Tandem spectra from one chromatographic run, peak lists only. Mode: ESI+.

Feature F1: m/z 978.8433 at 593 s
(978.838 100); (943.836 3); (575.515 2); (369.363 2); (369.340 1); (295.224 1); (178.102 1); (152.120 1); (116.144 1); (102.129 15); (60.081 1)

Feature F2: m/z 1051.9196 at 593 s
(1051.911 100); (1016.822 1); (795.685 1); (685.420 1); (184.073 16)

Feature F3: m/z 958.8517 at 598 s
(958.860 22); (941.768 6); (900.707 8); (876.707 100); (875.710 6); (685.520 3); (639.536 3); (637.508 3); (625.515 4); (611.505 4); (88.114 4)

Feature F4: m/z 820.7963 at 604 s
(803.711 9); (603.534 35); (577.518 27); (575.502 94); (549.487 59); (547.470 100); (523.471 88); (521.455 81); (519.441 5); (263.237 5)

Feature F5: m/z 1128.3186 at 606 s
(1128.314 100); (1111.287 3); (651.164 1); (577.121 1); (503.111 3); (429.087 12); (415.027 1); (369.126 1); (355.072 11); (341.016 3); (295.103 2); (281.051 4); (221.085 4); (207.030 1); (147.065 1)

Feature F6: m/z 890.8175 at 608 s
(890.810 100); (873.750 6); (617.509 1); (605.536 1); (603.531 4); (591.498 1); (579.534 21); (577.518 17); (575.499 4); (88.114 17)

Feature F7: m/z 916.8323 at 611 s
(916.826 100); (899.769 4); (605.546 30); (603.531 4); (601.513 1); (88.113 14)

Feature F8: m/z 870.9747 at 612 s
(853.725 100); (625.516 15); (603.546 39); (603.524 47); (601.536 14); (599.505 80); (597.492 98); (577.519 29); (575.503 89); (573.487 79); (571.474 35); (551.503 81); (549.489 39); (547.482 20); (523.474 31); (337.284 11); (287.232 12); (233.189 64)

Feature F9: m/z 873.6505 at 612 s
(856.747 57); (838.736 8); (602.522 18); (601.520 21); (600.507 91); (599.504 46); (578.522 41); (577.519 23); (576.506 100); (575.503 62); (574.491 39); (573.488 22); (313.274 3); (263.237 4); (261.221 4)

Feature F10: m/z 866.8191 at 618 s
(866.811 100); (586.585 1); (579.530 4); (578.509 1); (577.527 2); (563.508 1); (551.501 6); (550.499 1); (88.113 23)

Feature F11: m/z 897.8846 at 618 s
(881.735 43); (880.761 43); (652.540 31); (625.537 43); (624.535 49); (624.496 36); (623.523 42); (602.528 30); (600.497 100); (599.509 50); (577.516 99); (576.502 26); (575.503 35); (552.501 40); (551.511 34); (524.494 45); (524.468 28); (287.232 25)

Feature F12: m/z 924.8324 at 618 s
(907.777 77); (889.771 5); (651.536 82); (627.536 26); (625.520 100); (603.536 78); (601.520 21); (577.520 69); (575.504 27); (339.291 14); (315.271 3); (313.257 16); (295.244 4); (287.237 6); (269.226 4); (265.253 4); (203.180 3)

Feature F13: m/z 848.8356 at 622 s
(831.745 3); (603.537 12); (577.521 30); (575.505 100); (551.505 64); (549.490 42); (547.475 5); (313.275 3)

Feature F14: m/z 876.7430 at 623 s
(859.767 26); (841.752 5); (605.543 8); (604.539 7); (603.526 99); (602.523 84); (601.520 24); (579.526 76); (578.522 75); (577.512 100); (576.508 79); (575.503 29)

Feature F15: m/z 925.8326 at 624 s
(908.781 57); (652.535 26); (651.533 11); (628.536 26); (627.535 11); (626.523 40); (625.519 19); (624.507 32); (623.505 13); (606.555 14); (605.550 8); (604.539 100); (603.535 57); (578.523 84); (577.519 50); (341.306 7); (287.238 9); (203.179 8)

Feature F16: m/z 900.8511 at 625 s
(883.776 58); (865.768 8); (627.536 26); (605.549 13); (603.533 87); (601.518 100); (599.504 47); (577.520 22); (575.505 7); (339.291 6); (265.253 4); (263.238 6)

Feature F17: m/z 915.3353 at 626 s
(915.336 100); (896.872 2); (613.891 9); (612.887 24); (611.880 42); (610.874 38); (609.868 4)

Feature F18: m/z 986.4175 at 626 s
(986.422 100); (894.836 2); (103.131 1); (102.129 12); (88.113 14)

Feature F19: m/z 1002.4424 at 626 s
(1002.438 100); (985.811 2); (984.817 2); (920.311 3); (653.568 3); (103.131 5); (102.127 29)

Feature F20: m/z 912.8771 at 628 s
(895.776 21); (894.858 70); (830.731 9); (639.532 7); (632.633 14); (630.620 10); (627.529 8); (625.515 21); (615.536 6); (614.623 16); (613.520 23); (611.504 9); (599.502 10); (591.534 100); (565.519 12); (287.237 11); (269.228 6); (264.270 12)

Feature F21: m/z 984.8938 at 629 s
(984.894 100); (966.975 1); (850.821 2); (589.525 1); (577.532 1); (577.496 1); (551.514 1); (102.129 15); (100.117 1); (88.115 6)

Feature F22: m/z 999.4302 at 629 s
(999.434 53); (116.142 11); (102.128 15); (88.114 100)

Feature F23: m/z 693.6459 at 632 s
(676.598 4); (372.362 36); (371.358 100); (370.356 78); (369.352 23)

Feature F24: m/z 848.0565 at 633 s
(830.837 11); (830.713 19); (602.541 29); (602.516 10); (601.534 14); (576.508 100); (574.508 9); (574.482 45); (573.489 37); (551.509 61); (550.517 20); (550.490 81); (549.496 41); (548.568 23); (548.487 87); (547.469 18); (313.257 14); (135.114 11)

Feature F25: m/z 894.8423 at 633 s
(894.841 100); (877.711 17); (859.742 4); (859.699 15); (847.675 4); (829.651 30); (829.637 5); (817.641 3); (623.497 3); (597.477 5); (577.522 23); (551.502 35); (549.488 4); (325.100 3); (324.097 2); (88.114 11); (59.065 2)

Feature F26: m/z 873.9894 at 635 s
(856.840 15); (856.766 15); (856.738 36); (786.608 7); (602.530 6); (602.512 16); (601.527 15); (600.505 100); (599.506 27); (591.518 15); (578.528 9); (576.512 96); (575.501 68); (574.594 16); (574.496 32); (573.483 21); (552.494 6); (263.236 8)

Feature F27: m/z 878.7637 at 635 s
(861.785 6); (605.543 74); (604.539 48); (603.536 17); (581.543 15); (580.539 14); (579.527 100); (578.523 93); (577.517 44); (576.507 16); (575.505 5)

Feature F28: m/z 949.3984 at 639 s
(949.402 100); (907.754 3); (646.951 2); (645.947 18); (644.944 29); (643.928 4); (642.896 2); (614.873 1); (613.892 14); (612.880 13); (102.130 2)

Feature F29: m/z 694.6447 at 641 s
(694.645 55); (579.534 100); (371.359 39); (370.355 60); (369.351 25)

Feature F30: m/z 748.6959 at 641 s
(748.690 100); (385.286 1); (380.227 4); (379.213 13); (370.356 30); (369.355 22); (320.200 14); (319.195 30); (287.277 2); (260.238 1); (179.181 2); (176.151 2); (161.132 3); (149.131 3); (147.114 1); (135.115 2); (100.113 28); (83.085 2)

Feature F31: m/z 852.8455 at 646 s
(607.566 6); (579.533 100); (551.502 74)

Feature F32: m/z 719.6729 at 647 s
(702.623 4); (398.386 28); (397.382 18); (370.356 100); (369.351 86); (161.131 4); (147.119 3)

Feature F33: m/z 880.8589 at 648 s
(863.799 3); (607.559 100); (606.554 70); (605.552 20); (581.542 72); (580.538 69); (579.528 97); (578.522 72); (577.518 22); (551.502 13)

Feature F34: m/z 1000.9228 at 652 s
(1000.927 100); (940.685 1); (940.654 1); (866.826 3); (700.630 1); (116.141 1); (88.113 13); (74.101 1)

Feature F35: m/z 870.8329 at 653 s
(870.827 100); (853.739 2); (599.505 2); (597.476 2); (583.545 23); (582.542 34); (581.540 26); (580.537 7); (579.523 2); (575.502 3); (573.486 4)

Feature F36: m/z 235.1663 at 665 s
(235.169 100); (179.113 6); (179.104 24); (165.136 4); (158.011 9); (98.973 6); (57.073 16)

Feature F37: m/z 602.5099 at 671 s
(602.514 100); (551.299 2); (543.368 2); (525.221 8); (177.117 2); (88.113 62)

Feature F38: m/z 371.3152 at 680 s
(326.999 100); (286.094 19); (267.015 90); (88.113 62); (59.073 8); (59.062 64)

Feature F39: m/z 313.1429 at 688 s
(313.143 46); (294.936 4); (269.041 14); (252.976 3); (205.084 23); (187.031 8); (149.024 100); (121.030 3); (105.030 18); (91.055 85)

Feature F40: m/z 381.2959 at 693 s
(381.300 100); (321.058 5); (321.010 2); (320.963 8); (320.946 11); (320.938 8); (260.954 7); (255.102 6); (103.130 4); (102.128 15); (88.118 14); (84.083 1); (64.984 1)

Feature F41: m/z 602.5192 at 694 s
(602.518 100); (537.258 8); (525.236 3); (525.221 12); (439.311 3); (361.198 4); (88.114 92)

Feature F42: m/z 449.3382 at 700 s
(449.339 100); (432.116 19); (431.984 10); (389.139 9); (389.118 7); (389.080 18); (389.020 22); (387.094 7); (379.925 16); (366.201 7); (366.157 21); (351.250 4); (267.040 2); (84.084 3); (59.063 51)

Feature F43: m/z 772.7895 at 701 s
(772.793 100); (755.762 79); (643.641 5); (571.605 3); (492.550 5); (475.523 39); (419.393 3); (298.274 3); (279.231 5); (111.116 2); (97.103 3)

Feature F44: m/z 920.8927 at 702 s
(920.889 100); (903.879 15); (675.663 8); (649.648 9); (647.634 91); (647.569 3); (623.580 4); (621.617 67); (619.606 9); (579.533 3); (577.517 18); (563.533 4); (549.484 5); (369.351 8)

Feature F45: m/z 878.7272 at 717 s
(878.726 100); (860.776 1); (860.550 1); (843.632 1); (818.553 1); (818.456 3); (741.724 1); (633.584 1); (605.584 1); (605.547 22); (604.561 1); (604.529 6); (603.542 4); (579.532 22); (578.523 9); (577.522 19); (576.511 3); (265.253 2)

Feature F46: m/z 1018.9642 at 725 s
(1018.973 100); (745.702 2); (719.691 22); (717.675 8); (691.660 1); (689.643 7); (661.612 29); (633.580 7); (605.552 7); (577.516 1)

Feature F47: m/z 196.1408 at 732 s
(196.143 13); (179.092 4); (154.978 77); (154.097 4); (151.105 4); (131.961 3); (113.988 3); (113.951 100); (73.030 3); (71.942 10); (69.963 13)

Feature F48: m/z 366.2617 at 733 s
(366.262 17); (349.250 3); (349.189 3); (331.950 4); (331.246 4); (314.919 4); (296.919 5); (279.093 100); (263.014 4); (223.109 3); (201.045 12); (88.113 62)

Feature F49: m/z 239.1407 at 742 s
(239.141 100); (197.104 2); (197.088 5); (180.978 11); (163.074 47); (155.047 13); (105.033 29); (80.948 5); (59.055 3)

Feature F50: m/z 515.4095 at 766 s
(515.417 88); (455.226 100); (437.227 9); (437.209 51); (329.215 45); (143.017 18); (88.116 5)

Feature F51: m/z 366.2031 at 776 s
(366.200 35); (348.974 3); (331.964 3); (331.948 5); (314.930 6); (296.916 3); (279.094 100); (201.045 15); (88.114 38)

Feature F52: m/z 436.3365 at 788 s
(436.342 100); (391.292 53); (391.270 8); (271.971 13); (263.048 6); (149.022 46); (88.113 4)

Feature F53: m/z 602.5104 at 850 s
(602.516 100); (212.114 2); (88.113 57)

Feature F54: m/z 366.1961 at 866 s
(366.199 28); (314.936 6); (296.919 9); (286.902 6); (279.095 100); (264.914 6); (201.046 17); (88.115 45)

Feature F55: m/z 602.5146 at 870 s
(602.517 100); (537.255 3); (212.116 6); (88.114 58)

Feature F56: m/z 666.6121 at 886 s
(666.619 36); (631.541 5); (369.352 100)

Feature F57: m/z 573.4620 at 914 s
(573.467 100); (513.171 15); (59.064 25)

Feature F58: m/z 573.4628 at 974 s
(573.463 100); (261.117 3); (59.064 30)

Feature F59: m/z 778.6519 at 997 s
(778.660 70); (761.633 14); (743.622 100); (725.613 13); (491.345 4); (473.331 28); (461.297 4); (237.043 5); (221.048 20); (209.014 3); (193.014 4); (116.143 6)

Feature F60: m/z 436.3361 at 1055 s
(436.340 100); (391.292 19); (391.272 3); (376.004 5); (348.027 9); (315.975 9); (271.975 21); (263.055 5); (256.961 8); (149.022 32); (88.116 6)

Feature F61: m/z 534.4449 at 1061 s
(534.444 52); (517.413 97); (517.234 41); (499.221 22); (439.158 9); (439.126 99); (427.094 29); (411.102 6); (409.075 11); (397.043 100); (383.063 19); (369.008 21); (145.008 7); (88.113 22)

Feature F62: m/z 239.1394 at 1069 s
(239.143 100); (197.099 11); (163.078 44); (154.086 6); (127.051 6); (105.028 5); (80.949 2); (77.043 4); (59.051 6)

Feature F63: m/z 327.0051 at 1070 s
(264.867 23); (251.001 85); (233.041 30); (223.000 26); (220.883 10); (215.034 10); (202.075 15); (174.990 100); (168.054 6); (166.913 9); (164.916 27); (162.929 9); (153.070 9); (152.060 17); (128.953 22); (98.985 88); (80.978 12); (77.039 6)

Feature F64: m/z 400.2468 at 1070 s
(339.986 18); (278.862 28); (88.114 100); (74.099 6); (74.091 4)

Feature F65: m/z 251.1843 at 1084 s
(233.121 4); (177.054 22); (149.057 10); (149.024 100); (121.028 12)

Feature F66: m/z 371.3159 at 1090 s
(371.312 15); (326.270 12); (311.011 6); (265.010 8); (240.885 10); (129.058 15); (88.113 6); (59.089 4); (59.065 100)

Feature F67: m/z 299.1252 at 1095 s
(299.128 78); (280.936 4); (280.921 25); (243.069 23); (243.056 4); (236.938 23); (216.947 26); (196.923 14); (194.920 14); (187.001 96); (130.939 100); (96.950 5)

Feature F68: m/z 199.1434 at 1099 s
(199.142 19); (181.028 11); (180.979 23); (175.986 5); (158.012 30); (157.975 100); (157.097 4); (145.097 3); (140.003 6); (126.967 8); (116.950 26); (113.986 9); (98.976 85); (98.962 30); (97.994 4); (74.941 5); (57.937 18); (56.969 4)

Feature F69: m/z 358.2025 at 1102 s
(358.202 11); (341.093 100); (313.152 5); (298.949 8); (297.998 3); (274.973 5); (256.964 94); (229.044 7); (214.954 5); (165.071 4); (152.066 5); (98.977 6)

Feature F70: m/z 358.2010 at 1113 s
(341.094 91); (297.999 6); (274.980 13); (256.965 100); (248.904 4); (229.041 3); (214.951 5); (196.941 3); (165.073 6); (152.058 3)

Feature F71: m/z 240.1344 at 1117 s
(240.136 84); (223.127 14); (223.116 5); (180.979 100); (158.013 12); (157.972 20); (138.970 4); (127.083 21); (85.043 31)

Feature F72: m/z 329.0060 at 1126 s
(329.005 87); (252.996 52); (250.998 23); (176.987 23); (174.992 43); (162.931 6); (162.904 6); (153.060 4); (152.915 4); (128.957 6); (99.046 5); (98.985 100); (80.976 4)

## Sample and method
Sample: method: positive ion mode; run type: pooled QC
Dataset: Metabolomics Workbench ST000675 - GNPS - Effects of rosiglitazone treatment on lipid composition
